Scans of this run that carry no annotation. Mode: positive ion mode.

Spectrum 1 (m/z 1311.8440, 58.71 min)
- 60-100%: 746.7418
- 5-25%: 566.6859, 772.7808, 788.5821, 796.8687, 1090.7611, 1108.8062, 1293.7665
- 0-5%: 310.3272, 1053.3845

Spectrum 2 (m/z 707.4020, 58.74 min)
- 60-100%: 351.3485
- 25-60%: 322.0101, 690.3856
- 5-25%: 333.3283, 688.6452, 689.7263

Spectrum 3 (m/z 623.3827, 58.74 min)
- 60-100%: 511.2585
- 25-60%: 455.1961, 567.3209
- 0-5%: 399.1339, 623.3830

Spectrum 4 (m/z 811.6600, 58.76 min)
- 60-100%: 184.0490, 751.5610, 752.5920
- 25-60%: 440.5208, 441.5248
- 5-25%: 627.6192, 628.6586, 753.5778, 793.6706
- 0-5%: 794.4911

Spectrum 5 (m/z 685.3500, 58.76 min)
- 60-100%: 667.7396, 668.4107
- 25-60%: 309.3077, 311.3145, 475.3558
- 5-25%: 310.3299, 342.0004, 419.2168, 648.6298, 649.7158

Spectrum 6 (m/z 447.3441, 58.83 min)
- 60-100%: 141.1207, 289.1270
- 25-60%: 307.2103
- 5-25%: 99.1011, 149.0277
- 0-5%: 429.4704

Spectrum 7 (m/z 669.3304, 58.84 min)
- 60-100%: 613.4594, 652.1076
- 25-60%: 295.2679
- 5-25%: 277.1905, 339.9967, 557.3571, 650.6946
- 0-5%: 538.5734, 652.8482

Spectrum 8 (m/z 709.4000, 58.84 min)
- 60-100%: 351.3812, 692.5029
- 25-60%: 352.3932, 353.3296
- 5-25%: 322.0656, 323.0464, 324.0500, 333.3609, 653.5316, 691.7734

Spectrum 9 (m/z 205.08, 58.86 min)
- 60-100%: 135.0809, 135.1167, 149.0593, 149.1311, 170.1351

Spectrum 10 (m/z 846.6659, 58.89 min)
- 60-100%: 661.7244, 788.8600
- 25-60%: 184.0496, 705.6068, 787.7087
- 5-25%: 283.3301, 660.7357, 786.8517, 828.8587, 829.7526

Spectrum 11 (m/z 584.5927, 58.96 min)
- 60-100%: 412.4132, 584.5955
- 25-60%: 296.3299, 426.4286, 566.5849
- 5-25%: 299.3168, 366.4079, 380.4232, 440.4439, 538.5529

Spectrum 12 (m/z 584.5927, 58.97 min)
- 60-100%: 412.4526, 566.6151
- 5-25%: 296.3099, 299.3261, 366.4520, 380.4523, 426.4490, 440.4786, 524.5438, 538.5958

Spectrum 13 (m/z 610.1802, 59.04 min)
- 60-100%: 355.0686
- 25-60%: 221.0835
- 5-25%: 149.0442, 239.0940, 266.9980, 281.0500, 285.0085, 299.0606, 400.9830, 415.0350

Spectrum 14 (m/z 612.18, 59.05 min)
- 60-100%: 355.0683, 357.0657
- 25-60%: 221.0833, 356.0687
- 5-25%: 149.0441, 223.0799, 281.0497, 283.0471, 285.0081, 402.9802

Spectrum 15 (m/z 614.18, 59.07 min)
- 60-100%: 149.0440, 221.0833, 223.0796, 268.9943, 287.0055, 357.0659
- 25-60%: 151.0409, 283.0469, 359.0635, 404.9788

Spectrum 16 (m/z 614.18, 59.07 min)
- 60-100%: 357.1280, 359.0912
- 25-60%: 356.1428, 358.1127
- 5-25%: 355.1253, 373.1850, 581.1835, 597.0034
- 0-5%: 283.1877, 595.6212

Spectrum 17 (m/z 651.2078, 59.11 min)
- 60-100%: 595.4865, 633.6279
- 25-60%: 632.5789
- 5-25%: 295.3025, 539.4354, 591.7219, 593.6855, 594.4294, 615.7301, 634.5853

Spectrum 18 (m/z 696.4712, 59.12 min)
- 60-100%: 322.3198, 678.8033, 679.4702
- 25-60%: 549.4919
- 5-25%: 304.3347, 321.3384, 425.3186, 609.8365, 640.5920, 677.8137

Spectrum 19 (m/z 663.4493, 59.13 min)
- 60-100%: 607.6839
- 25-60%: 551.5069
- 5-25%: 607.0023
- 0-5%: 495.8071, 552.4929

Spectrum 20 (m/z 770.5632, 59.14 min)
- 60-100%: 184.0725, 341.3033, 629.5472
- 5-25%: 93.0692, 95.0848, 109.1005, 121.1006, 205.1942, 271.2406, 332.2933

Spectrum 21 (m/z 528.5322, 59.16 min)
- 60-100%: 115.0398
- 25-60%: 510.5279
- 5-25%: 99.0674, 123.0962, 155.1346, 191.1425, 193.1767, 262.2475, 472.4145, 511.5746

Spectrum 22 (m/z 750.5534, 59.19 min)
- 60-100%: 663.6084
- 25-60%: 364.3682, 607.6473, 609.4018, 707.5916
- 5-25%: 184.1537, 581.5645, 664.7024, 731.7515, 732.8992

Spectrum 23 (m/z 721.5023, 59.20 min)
- 60-100%: 184.0723
- 5-25%: 107.8431, 136.0396, 185.0759, 198.9028, 213.8365, 516.1943, 551.3125, 581.5375, 643.5958

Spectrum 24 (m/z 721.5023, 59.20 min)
- 60-100%: 581.6572, 663.4395
- 25-60%: 184.0355, 580.5919
- 5-25%: 185.0698, 579.6409, 607.5089, 664.6146, 704.8113, 705.7603

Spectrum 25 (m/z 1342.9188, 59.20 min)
- 60-100%: 664.5123
- 25-60%: 495.3976, 512.3441, 551.6039, 623.6149, 624.5432, 663.5112, 1231.0516, 1325.4545, 1326.1189

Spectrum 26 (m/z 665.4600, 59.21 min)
- 60-100%: 609.4164
- 5-25%: 552.3466, 553.3510, 608.5301

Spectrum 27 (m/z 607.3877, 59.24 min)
- 60-100%: 495.2633
- 25-60%: 439.2011
- 5-25%: 383.1388, 551.3264

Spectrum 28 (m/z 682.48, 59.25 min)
- 60-100%: 665.5782
- 25-60%: 664.7661
- 5-25%: 411.3268, 549.6025, 610.7218, 626.3391, 646.6359, 650.5450
- 0-5%: 383.2053, 570.4707

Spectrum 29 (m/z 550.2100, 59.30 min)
- 60-100%: 221.0834
- 25-60%: 225.0420, 239.0940, 295.1018, 369.1201
- 5-25%: 147.0650, 149.0442, 207.0316, 281.0500, 299.0606

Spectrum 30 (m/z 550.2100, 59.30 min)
- 60-100%: 533.0699
- 25-60%: 221.0738, 369.0890
- 5-25%: 295.0613, 443.0418, 531.5215
- 0-5%: 239.0738, 265.2693, 517.1221

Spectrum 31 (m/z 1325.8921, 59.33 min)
- 60-100%: 663.4297
- 25-60%: 495.2451, 607.3391
- 5-25%: 439.1715, 551.3057
- 0-5%: 383.0931, 664.0905

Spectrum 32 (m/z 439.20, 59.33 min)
- 60-100%: 383.1393, 439.2015
- 25-60%: 327.0770
- 5-25%: 384.1426
- 0-5%: 328.0804

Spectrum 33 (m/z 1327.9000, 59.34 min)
- 60-100%: 664.5562
- 25-60%: 495.3577, 608.4263, 663.5220, 665.5114
- 5-25%: 496.2964, 551.3951, 552.3788, 607.4586, 609.4283

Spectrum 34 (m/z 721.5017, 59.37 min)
- 60-100%: 580.6247
- 25-60%: 184.2387
- 5-25%: 579.6194, 663.6887, 704.0222, 704.9723
- 0-5%: 185.0025, 325.2271, 412.2227, 535.9506

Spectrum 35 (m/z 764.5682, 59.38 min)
- 60-100%: 102.1271
- 25-60%: 184.0725
- 5-25%: 185.0760
- 0-5%: 186.0771

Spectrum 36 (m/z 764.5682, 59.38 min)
- 60-100%: 184.0591
- 25-60%: 579.6456
- 5-25%: 185.0569, 186.1174, 378.3517, 746.7089, 764.5796
- 0-5%: 600.0192, 663.5878, 747.8081

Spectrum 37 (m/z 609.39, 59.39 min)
- 60-100%: 497.2696
- 25-60%: 441.2073, 496.2670
- 5-25%: 440.2043, 495.2671, 552.3297, 553.3325
- 0-5%: 282.2776, 310.3084, 439.1991

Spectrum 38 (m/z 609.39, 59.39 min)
- 60-100%: 355.0981, 553.3555
- 5-25%: 497.3243, 552.4361
- 0-5%: 281.0629, 371.0558, 496.4601, 577.1603, 591.6096, 593.0746

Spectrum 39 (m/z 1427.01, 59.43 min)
- 60-100%: 764.6309
- 25-60%: 788.8894, 789.8110
- 5-25%: 763.5820, 810.6812, 864.4767, 913.3805, 974.5073, 1340.3999, 1389.3154

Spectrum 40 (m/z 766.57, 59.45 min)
- 60-100%: 378.2794
- 25-60%: 389.3247
- 5-25%: 406.4176, 625.6035, 748.6141
- 0-5%: 184.0943, 361.3279, 364.2559, 390.2650, 749.6480

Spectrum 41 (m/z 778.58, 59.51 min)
- 60-100%: 387.2873
- 5-25%: 184.0724, 361.2721, 389.3029, 392.2902
- 0-5%: 119.0851, 185.0765, 294.3137, 415.3180, 418.3051

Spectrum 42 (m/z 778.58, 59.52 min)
- 60-100%: 392.2844
- 25-60%: 387.2917
- 5-25%: 361.3793, 389.3652, 390.3205, 418.3113, 637.5759, 760.6309
- 0-5%: 294.3080, 719.3803

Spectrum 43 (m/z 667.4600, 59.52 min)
- 60-100%: 498.2728, 499.2761
- 25-60%: 441.2069, 442.2107, 443.2110, 497.2691
- 5-25%: 440.2092, 496.2675, 554.3351, 555.3384

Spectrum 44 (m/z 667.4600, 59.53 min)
- 60-100%: 611.4883
- 25-60%: 610.5281
- 5-25%: 554.3903, 555.4056, 609.5778
- 0-5%: 553.4881

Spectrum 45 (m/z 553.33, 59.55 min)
- 60-100%: 497.2697
- 25-60%: 496.2671, 553.3328
- 5-25%: 440.2045, 441.2078

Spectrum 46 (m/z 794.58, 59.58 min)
- 60-100%: 653.6398
- 25-60%: 184.0895, 751.6317
- 5-25%: 495.4189, 609.6414, 613.7674, 663.6156, 664.5800, 735.7021, 776.9797

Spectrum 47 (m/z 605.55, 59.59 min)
- 60-100%: 605.5475
- 25-60%: 95.0848, 97.1005, 109.1005, 121.1005, 135.1163
- 5-25%: 111.1162, 123.1163, 149.1317, 265.2515

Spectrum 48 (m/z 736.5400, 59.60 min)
- 60-100%: 184.0724
- 25-60%: 185.0760
- 5-25%: 186.0775, 266.2834, 283.2606, 284.2645, 551.3247, 607.3859, 663.4457
- 0-5%: 227.2002

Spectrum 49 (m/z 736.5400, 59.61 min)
- 60-100%: 663.6073
- 25-60%: 184.0729
- 5-25%: 185.0436, 227.1398, 283.3533, 284.3490, 551.5043, 607.4193, 718.7751, 719.6927

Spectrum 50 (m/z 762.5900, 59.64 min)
- 60-100%: 184.0718
- 5-25%: 577.6028
- 0-5%: 185.0573, 663.5468

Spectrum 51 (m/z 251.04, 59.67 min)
- 60-100%: 233.2629
- 5-25%: 123.1105, 209.1098

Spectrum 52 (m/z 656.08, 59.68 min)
- 60-100%: 637.7126
- 25-60%: 638.6276
- 5-25%: 341.3322, 371.3861, 553.7001, 567.7412, 599.6063, 600.5911, 619.8288, 639.6140

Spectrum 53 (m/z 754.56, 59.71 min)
- 60-100%: 364.2923
- 25-60%: 391.3566, 392.3254, 736.6740
- 5-25%: 363.4485, 390.3185, 613.6188
- 0-5%: 266.3281, 365.3327, 393.3807

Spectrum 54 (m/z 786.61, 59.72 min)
- 60-100%: 184.0455
- 5-25%: 340.0055, 645.7128, 727.6260, 768.7021
- 0-5%: 185.0059, 601.6765, 644.8209, 669.4377, 726.5197

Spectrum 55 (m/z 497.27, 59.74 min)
- 60-100%: 441.2064
- 25-60%: 440.2603
- 5-25%: 439.3190
- 0-5%: 384.1352, 385.1342, 441.8866

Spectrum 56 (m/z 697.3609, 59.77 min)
- 60-100%: 324.3103, 681.3374
- 25-60%: 323.3276, 680.5561
- 5-25%: 305.3778, 306.3615, 339.9645, 341.1403, 679.3800

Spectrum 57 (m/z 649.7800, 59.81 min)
- 60-100%: 593.4881, 631.7421
- 5-25%: 443.3110, 537.4692, 592.5873, 594.5098, 613.7931, 632.7853
- 0-5%: 589.5387, 603.6205

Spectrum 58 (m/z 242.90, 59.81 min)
- 60-100%: 96.9027, 110.1056, 117.0791, 147.1639, 213.0627

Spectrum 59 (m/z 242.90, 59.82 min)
- 60-100%: 225.1865
- 25-60%: 155.1712, 195.9100, 202.2169, 207.2614
- 5-25%: 95.1045, 107.0839, 150.1085, 201.1730, 226.1760

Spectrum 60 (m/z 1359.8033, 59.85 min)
- 60-100%: 994.9858, 995.8485
- 25-60%: 1157.1147, 1158.0237
- 5-25%: 659.5904, 668.6805, 772.7650, 808.5121, 1145.0436, 1300.0797

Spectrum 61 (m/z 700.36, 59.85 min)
- 60-100%: 324.3716, 683.2681
- 5-25%: 306.3597, 323.3184, 325.4027, 341.2024, 342.0159, 343.0135, 681.9153
- 0-5%: 340.1307

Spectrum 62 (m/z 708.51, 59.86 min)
- 60-100%: 495.2633, 551.3260
- 25-60%: 607.3882
- 5-25%: 439.2010, 663.4504

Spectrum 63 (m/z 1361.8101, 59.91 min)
- 60-100%: 995.8826, 996.8408, 997.9556, 1157.7889, 1158.8663, 1159.9860
- 25-60%: 994.9313, 1344.5856
- 5-25%: 1300.9294, 1310.1425

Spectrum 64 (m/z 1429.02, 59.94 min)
- 60-100%: 1156.7837, 1411.4174, 1412.1891
- 25-60%: 790.8596, 1059.9489, 1082.6985, 1153.0027, 1225.6639, 1335.3051, 1390.1791

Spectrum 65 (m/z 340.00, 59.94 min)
- 60-100%: 130.9909, 276.0417, 340.0034
- 5-25%: 91.0079, 105.0237, 121.0186, 196.9825, 218.9841
- 0-5%: 230.0203, 263.0103

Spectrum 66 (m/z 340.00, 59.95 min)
- 60-100%: 276.0237
- 5-25%: 103.9836, 218.9270, 263.0071, 322.3766
- 0-5%: 123.9884, 131.1091, 197.0311, 265.3047, 323.2911

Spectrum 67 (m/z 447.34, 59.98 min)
- 60-100%: 141.1183, 289.1259
- 25-60%: 85.0938, 307.1742
- 5-25%: 149.0037, 429.4650
- 0-5%: 287.8099

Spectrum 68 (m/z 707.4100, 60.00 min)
- 60-100%: 322.0121, 351.3539, 690.4512
- 25-60%: 689.7561
- 5-25%: 184.0744, 333.3486, 688.7797
- 0-5%: 352.0081, 647.6667, 651.6464

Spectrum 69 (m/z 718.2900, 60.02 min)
- 60-100%: 184.0753, 577.6605
- 25-60%: 699.6838, 700.6956
- 5-25%: 378.2302, 379.3589, 380.3482, 657.6746, 661.5612, 701.5652

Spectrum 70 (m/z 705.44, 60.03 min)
- 60-100%: 184.0723
- 5-25%: 141.8592, 148.8535, 301.9215, 353.7151, 479.5446, 481.8919, 496.2449, 506.9366, 525.0236

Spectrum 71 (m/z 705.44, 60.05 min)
- 60-100%: 687.6945
- 25-60%: 686.7338
- 5-25%: 184.1267, 564.6827, 645.8026, 647.5881, 649.5280, 659.5533, 669.7055, 688.6012

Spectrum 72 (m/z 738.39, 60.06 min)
- 60-100%: 311.3621, 720.7831
- 25-60%: 378.3202, 482.4481, 663.7217, 719.9404
- 5-25%: 429.5178, 695.7305, 703.7625, 721.7404

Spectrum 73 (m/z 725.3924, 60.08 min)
- 60-100%: 669.4961, 707.6302
- 25-60%: 311.2668, 668.5225, 706.7187, 708.4817
- 5-25%: 340.2786, 364.2735, 365.3075, 627.5803

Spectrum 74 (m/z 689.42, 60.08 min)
- 60-100%: 671.7405
- 25-60%: 633.5287
- 5-25%: 589.4767, 615.6176, 629.7164, 630.9705, 631.7959, 653.6750, 670.7093, 672.7100

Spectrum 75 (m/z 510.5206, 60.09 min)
- 60-100%: 493.5256
- 25-60%: 492.6575
- 5-25%: 326.3616, 475.4814
- 0-5%: 325.4007, 340.3188, 367.2035, 368.2944, 416.3776, 491.6584

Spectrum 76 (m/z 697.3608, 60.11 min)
- 60-100%: 323.3187, 680.2275
- 25-60%: 340.0091
- 5-25%: 305.3247, 679.0224
- 0-5%: 209.1889, 323.9516

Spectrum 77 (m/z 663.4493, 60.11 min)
- 60-100%: 495.2631, 551.3259
- 5-25%: 439.2008, 607.3880

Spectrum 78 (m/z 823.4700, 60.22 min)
- 60-100%: 184.0667
- 25-60%: 454.5311, 682.6365
- 5-25%: 185.1491, 763.7015, 764.7007, 806.2658
- 0-5%: 554.3513, 681.6761, 804.9201

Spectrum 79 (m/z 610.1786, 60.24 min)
- 60-100%: 355.0683, 356.0685
- 25-60%: 149.0441, 221.0834, 285.0082
- 5-25%: 222.0841, 281.0497, 282.0501, 286.0085, 401.9832

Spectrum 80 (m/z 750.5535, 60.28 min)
- 60-100%: 663.5948
- 25-60%: 184.1501, 340.0229, 390.3885, 732.8434
- 5-25%: 364.4072, 607.7622, 662.6474, 732.0691, 734.5671

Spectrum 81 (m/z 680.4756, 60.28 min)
- 60-100%: 311.3477, 663.6278
- 25-60%: 662.7735
- 5-25%: 392.4346, 521.1222, 537.4341, 644.8710, 645.7430, 664.2739
- 0-5%: 602.7585

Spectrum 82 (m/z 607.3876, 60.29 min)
- 60-100%: 495.2632
- 25-60%: 439.2010
- 5-25%: 383.1389, 551.3260

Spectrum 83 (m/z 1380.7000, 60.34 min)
- 60-100%: 1014.9070, 1015.9714
- 25-60%: 814.5441, 815.6530, 1176.9875, 1177.9685, 1178.9294
- 5-25%: 797.1074, 1203.0161, 1348.1558

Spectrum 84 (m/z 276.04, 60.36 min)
- 60-100%: 259.2144
- 25-60%: 241.0872
- 5-25%: 124.9053, 171.1605, 177.1178, 191.1667, 192.9432, 217.2051, 219.0264, 219.9564

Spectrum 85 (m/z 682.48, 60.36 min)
- 60-100%: 311.2930
- 25-60%: 297.2774, 312.2965
- 5-25%: 283.2621, 313.2996, 376.2556, 570.3568
- 0-5%: 110.9566, 575.3395, 621.4692

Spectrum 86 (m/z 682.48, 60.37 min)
- 60-100%: 311.2937, 664.6779
- 25-60%: 297.3283, 665.5939
- 5-25%: 283.1814, 312.2761, 313.3262, 626.4421, 646.6938, 647.7117

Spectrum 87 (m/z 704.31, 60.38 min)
- 60-100%: 686.6577
- 25-60%: 184.0404, 392.2141, 685.6754
- 5-25%: 563.6369, 643.5423, 644.6685, 646.7974, 647.5736, 687.6431

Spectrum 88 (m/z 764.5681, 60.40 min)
- 60-100%: 102.1270
- 25-60%: 184.0724
- 5-25%: 185.0760
- 0-5%: 186.0768

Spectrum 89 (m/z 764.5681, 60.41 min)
- 60-100%: 184.0391, 579.5735
- 5-25%: 185.0962, 186.0917, 745.8408, 746.7540
- 0-5%: 378.3095, 663.5578, 721.4650, 747.7671

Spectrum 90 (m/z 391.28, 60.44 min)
- 60-100%: 149.0075, 279.1325
- 5-25%: 167.0150, 261.0404, 373.4257
- 0-5%: 95.1228, 293.3542, 299.3427

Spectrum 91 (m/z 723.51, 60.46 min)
- 60-100%: 371.0454, 373.0414
- 25-60%: 372.0477
- 5-25%: 184.0722, 340.0047, 667.4828
- 0-5%: 362.1958, 461.9256, 480.0617, 607.0666

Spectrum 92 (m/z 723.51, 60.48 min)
- 60-100%: 706.2878
- 25-60%: 371.0890, 373.0540, 664.5403, 667.5959
- 5-25%: 184.0603, 340.0818, 349.3516, 372.0797, 704.7947

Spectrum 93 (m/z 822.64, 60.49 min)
- 60-100%: 184.0748
- 25-60%: 681.6796
- 5-25%: 554.4130, 763.6859
- 0-5%: 762.7020, 804.7852

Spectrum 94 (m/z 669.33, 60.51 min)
- 60-100%: 311.2807, 652.0135
- 25-60%: 283.2670, 295.2795, 650.8717
- 5-25%: 284.2752, 312.3125, 339.2807, 340.0431, 613.4857

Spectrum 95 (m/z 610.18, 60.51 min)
- 60-100%: 355.0685
- 5-25%: 149.0442, 221.0834, 239.0940, 266.9978, 281.0500, 285.0085, 299.0605, 400.9830, 415.0350

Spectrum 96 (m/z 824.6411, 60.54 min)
- 60-100%: 184.0834
- 5-25%: 185.0476, 454.4893, 455.5038, 766.6131, 807.6457, 808.5694
- 0-5%: 642.6763, 684.6518, 765.6528

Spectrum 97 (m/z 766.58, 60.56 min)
- 60-100%: 406.3602
- 25-60%: 748.7120
- 5-25%: 184.0517, 361.3486, 378.2227, 392.3438, 581.6693, 625.5958, 748.0436, 749.7126

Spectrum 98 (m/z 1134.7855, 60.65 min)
- 60-100%: 630.6371, 1116.9259
- 5-25%: 309.2610, 566.6567, 567.6830, 568.6808, 648.6506, 792.7974, 954.8244, 972.8431

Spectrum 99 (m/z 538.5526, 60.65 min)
- 60-100%: 239.2359, 267.2670
- 5-25%: 323.3295, 538.5511
- 0-5%: 95.0849, 109.1006, 183.1737, 272.2937, 300.3249, 520.5421

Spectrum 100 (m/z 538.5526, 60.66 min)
- 60-100%: 239.2310, 267.2339
- 5-25%: 272.2550, 282.2832, 300.2908, 323.3433, 520.6110
- 0-5%: 183.1957, 267.8718, 295.2973

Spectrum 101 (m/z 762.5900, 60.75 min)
- 60-100%: 184.0779
- 25-60%: 577.5375
- 5-25%: 294.3077, 621.6121, 638.6286, 744.8571
- 0-5%: 185.0213, 340.0527, 663.5844, 745.7988

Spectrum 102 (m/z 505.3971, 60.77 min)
- 60-100%: 487.5451
- 5-25%: 109.1471, 123.1656, 137.1620, 193.2015, 337.3892, 351.2026, 379.3759, 469.5332, 488.4688

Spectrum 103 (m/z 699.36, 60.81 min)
- 60-100%: 682.3962
- 25-60%: 325.3773, 681.4891
- 5-25%: 305.2689, 324.3959, 340.1851, 341.0828, 342.1259, 568.7610, 641.7783

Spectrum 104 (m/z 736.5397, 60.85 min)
- 60-100%: 184.0726
- 25-60%: 185.0761, 294.3141
- 5-25%: 186.0765, 266.2830, 551.3254
- 0-5%: 604.5712, 607.3905, 663.4535, 676.6276

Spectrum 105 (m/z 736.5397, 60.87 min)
- 60-100%: 663.4270
- 25-60%: 551.5125, 676.6151, 718.7252, 719.6078
- 5-25%: 184.0392, 437.4344, 465.4393, 701.5971, 717.7129

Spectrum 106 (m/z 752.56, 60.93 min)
- 60-100%: 392.3772, 709.5488
- 25-60%: 734.5233
- 5-25%: 184.0973, 361.2727, 364.2672, 389.2950, 665.6002, 695.6072, 696.5677

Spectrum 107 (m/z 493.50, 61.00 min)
- 60-100%: 475.5571
- 5-25%: 325.3430, 409.4957, 435.5030, 448.4835, 457.5128, 461.5095, 476.5160
- 0-5%: 367.4310, 437.4901

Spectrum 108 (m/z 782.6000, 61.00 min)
- 60-100%: 390.3070, 391.3100
- 25-60%: 389.3037, 641.5858
- 5-25%: 184.0727, 392.2908, 393.2941, 394.2966
- 0-5%: 294.3141, 295.3174

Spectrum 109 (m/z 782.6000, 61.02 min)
- 60-100%: 392.3251, 393.3068, 641.6085
- 25-60%: 390.3445, 394.2997, 764.6349
- 5-25%: 389.3295, 391.3353, 723.5531
- 0-5%: 763.6645

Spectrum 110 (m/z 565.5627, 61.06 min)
- 60-100%: 281.3100, 309.3372
- 25-60%: 299.2997, 327.3095, 547.6038
- 5-25%: 282.2332, 310.2903, 509.2648, 548.5846
- 0-5%: 267.2843

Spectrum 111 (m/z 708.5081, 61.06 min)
- 60-100%: 551.3260, 607.3882
- 25-60%: 495.2632, 663.4503
- 0-5%: 184.0728, 439.2052

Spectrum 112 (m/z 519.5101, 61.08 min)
- 60-100%: 95.0848, 109.1006, 123.1162, 137.1319
- 25-60%: 97.1005, 111.1162, 151.1474, 183.1373, 519.5164
- 5-25%: 113.0590

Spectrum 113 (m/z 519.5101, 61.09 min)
- 60-100%: 501.5085
- 5-25%: 337.3005, 351.3087, 365.3512, 379.3685, 393.3673, 421.4249, 435.4153, 449.4332, 483.5213

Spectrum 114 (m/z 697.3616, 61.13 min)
- 60-100%: 323.3002, 680.2333
- 25-60%: 340.0142
- 5-25%: 305.3773
- 0-5%: 678.6315

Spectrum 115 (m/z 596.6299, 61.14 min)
- 60-100%: 596.6308
- 5-25%: 296.3299, 340.3560, 578.6210
- 0-5%: 268.2987, 312.3247, 324.3612, 368.3873, 560.6102, 577.6082

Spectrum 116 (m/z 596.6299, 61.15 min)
- 60-100%: 578.6821
- 25-60%: 579.6426
- 5-25%: 560.6762

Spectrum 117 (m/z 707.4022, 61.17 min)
- 60-100%: 351.4116, 566.6519
- 25-60%: 651.5374, 689.9056, 690.5691
- 5-25%: 322.0293, 333.3817, 394.3388, 565.6666, 688.6794

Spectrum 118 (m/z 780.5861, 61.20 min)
- 60-100%: 392.2974
- 25-60%: 389.3652
- 5-25%: 762.6724
- 0-5%: 294.3534, 364.3005, 390.3238, 393.0478, 418.3502, 639.6285

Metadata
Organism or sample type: Homo sapiens
Instrument: LTQ Orbitrap Velos
Study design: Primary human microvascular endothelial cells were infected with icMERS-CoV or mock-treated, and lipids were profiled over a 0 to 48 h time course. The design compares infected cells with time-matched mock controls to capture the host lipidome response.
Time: 48 h
Treatment: icMERS-CoV infection
Material: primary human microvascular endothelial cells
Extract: MPLEx chloroform phase (lipids)
Method: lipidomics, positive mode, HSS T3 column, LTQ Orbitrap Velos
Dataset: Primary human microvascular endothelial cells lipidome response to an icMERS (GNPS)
